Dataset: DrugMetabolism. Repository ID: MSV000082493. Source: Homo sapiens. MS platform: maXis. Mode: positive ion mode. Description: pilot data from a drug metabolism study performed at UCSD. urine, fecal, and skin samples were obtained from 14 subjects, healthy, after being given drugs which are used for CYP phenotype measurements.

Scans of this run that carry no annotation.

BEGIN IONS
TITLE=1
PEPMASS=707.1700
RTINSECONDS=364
184.073 999
185.076 85
357.064 104
371.100 44
703.575 186
704.579 321
705.583 97
707.169 572
END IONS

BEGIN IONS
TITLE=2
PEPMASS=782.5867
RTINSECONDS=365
184.073 999
185.078 70
780.555 279
END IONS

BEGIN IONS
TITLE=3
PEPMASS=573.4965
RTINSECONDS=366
81.029 140
123.938 165
125.097 150
219.174 98
238.969 104
249.078 79
258.891 116
417.418 95
541.158 95
557.370 98
558.404 171
570.477 86
571.348 122
573.496 999
END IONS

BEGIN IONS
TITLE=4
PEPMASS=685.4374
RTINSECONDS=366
149.044 81
184.072 194
218.921 56
223.058 50
284.818 77
343.209 52
348.779 56
370.353 69
455.298 52
569.941 50
651.188 52
653.878 50
683.518 79
685.435 999
END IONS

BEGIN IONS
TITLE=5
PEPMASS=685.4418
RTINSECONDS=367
176.985 40
184.073 143
198.862 51
302.823 37
309.173 47
314.904 39
329.238 55
345.776 38
403.016 39
549.500 46
613.460 38
625.477 40
683.435 39
685.436 999
END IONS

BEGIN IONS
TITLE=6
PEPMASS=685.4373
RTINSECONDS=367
183.806 30
184.076 59
208.912 30
265.084 28
285.804 38
444.311 36
452.927 34
544.436 30
566.929 42
663.016 28
666.469 39
682.484 38
683.525 37
685.437 999
END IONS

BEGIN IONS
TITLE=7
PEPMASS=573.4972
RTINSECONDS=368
101.064 80
111.080 72
164.949 83
188.913 72
227.200 137
344.778 72
346.915 103
361.256 77
444.256 93
493.266 95
512.088 95
570.294 80
571.430 85
573.497 999
END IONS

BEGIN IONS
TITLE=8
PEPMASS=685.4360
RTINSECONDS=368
162.908 26
181.080 27
184.072 23
188.905 30
358.808 31
380.168 30
427.824 23
429.172 27
526.201 27
615.003 29
628.546 25
683.436 44
683.492 47
685.441 999
END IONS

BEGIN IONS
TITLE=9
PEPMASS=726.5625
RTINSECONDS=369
119.087 90
184.074 436
279.262 89
361.275 999
362.272 113
364.262 235
420.284 86
484.278 100
542.486 177
585.533 227
685.437 736
686.440 273
687.441 121
724.524 291
END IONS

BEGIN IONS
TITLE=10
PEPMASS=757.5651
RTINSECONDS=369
184.074 999
185.075 67
757.555 82
END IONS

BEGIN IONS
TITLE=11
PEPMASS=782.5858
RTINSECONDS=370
184.073 999
185.076 81
780.553 355
END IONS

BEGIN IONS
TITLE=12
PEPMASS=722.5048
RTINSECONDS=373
121.100 48
361.272 462
362.283 102
364.262 154
365.253 67
542.491 190
585.534 127
586.534 73
663.446 96
664.454 80
666.476 114
685.350 65
685.435 999
686.438 234
END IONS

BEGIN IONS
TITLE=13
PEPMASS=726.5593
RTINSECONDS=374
184.072 137
361.273 127
364.264 78
583.511 56
585.529 92
586.539 49
664.458 48
666.477 75
685.436 999
686.438 664
687.444 124
723.519 54
724.533 47
726.556 110
END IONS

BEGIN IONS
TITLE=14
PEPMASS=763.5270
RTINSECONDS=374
101.070 145
184.073 999
185.077 77
496.336 40
760.585 411
761.588 293
END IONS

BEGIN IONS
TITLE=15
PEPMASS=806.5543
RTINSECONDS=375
184.073 999
802.538 45
804.558 69
806.565 312
END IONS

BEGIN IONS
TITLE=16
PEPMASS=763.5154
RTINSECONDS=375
101.071 210
184.073 999
185.076 77
760.584 328
761.589 170
END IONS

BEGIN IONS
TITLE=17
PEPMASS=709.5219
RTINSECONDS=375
184.074 216
185.077 206
210.885 103
439.204 155
440.210 157
495.268 425
551.330 363
552.321 280
607.368 162
608.391 290
663.453 999
664.461 425
665.467 145
709.520 334
END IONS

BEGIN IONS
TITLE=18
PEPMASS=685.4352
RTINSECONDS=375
665.465 8
685.436 999
END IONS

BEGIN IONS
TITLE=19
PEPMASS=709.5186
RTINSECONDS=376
184.074 421
185.090 71
378.706 61
495.265 203
496.269 70
551.326 399
552.320 58
607.388 573
608.396 221
663.454 999
664.380 79
664.465 273
665.461 118
709.512 280
END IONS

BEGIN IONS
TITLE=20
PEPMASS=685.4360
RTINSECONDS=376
685.437 999
END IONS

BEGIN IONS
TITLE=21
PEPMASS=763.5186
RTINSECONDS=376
101.071 322
184.073 999
760.584 317
761.592 200
END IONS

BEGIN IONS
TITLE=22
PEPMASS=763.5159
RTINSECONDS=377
101.070 266
184.073 999
185.075 54
760.579 262
761.589 115
END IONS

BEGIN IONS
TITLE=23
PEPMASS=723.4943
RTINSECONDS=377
551.330 70
607.397 50
663.453 104
664.458 61
685.435 999
686.438 273
687.447 41
END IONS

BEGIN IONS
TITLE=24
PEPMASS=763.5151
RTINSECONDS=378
101.070 357
124.999 45
184.073 999
185.072 65
760.588 435
761.588 203
END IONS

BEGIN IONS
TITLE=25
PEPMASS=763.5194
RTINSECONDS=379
101.070 184
184.073 999
185.077 75
627.534 47
760.586 315
761.527 50
761.587 181
END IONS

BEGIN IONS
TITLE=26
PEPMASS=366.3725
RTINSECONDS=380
80.947 158
139.112 155
149.130 203
151.151 134
178.166 134
184.164 165
190.906 141
233.227 168
279.277 141
322.354 137
331.342 137
349.345 281
350.352 165
366.377 999
END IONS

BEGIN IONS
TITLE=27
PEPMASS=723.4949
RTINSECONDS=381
551.326 51
585.526 43
607.394 65
663.458 101
664.451 58
666.483 69
685.437 999
686.441 361
687.446 51
END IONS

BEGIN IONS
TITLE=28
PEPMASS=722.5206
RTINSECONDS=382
361.278 59
495.267 62
543.495 44
607.390 92
663.451 194
664.456 58
666.482 61
685.435 999
686.439 404
END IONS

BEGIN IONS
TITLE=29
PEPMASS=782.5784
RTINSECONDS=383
184.073 999
185.077 67
780.551 130
782.569 658
END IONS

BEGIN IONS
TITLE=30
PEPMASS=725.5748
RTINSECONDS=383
585.526 101
663.457 70
664.452 44
666.473 48
685.437 999
686.439 439
687.448 62
END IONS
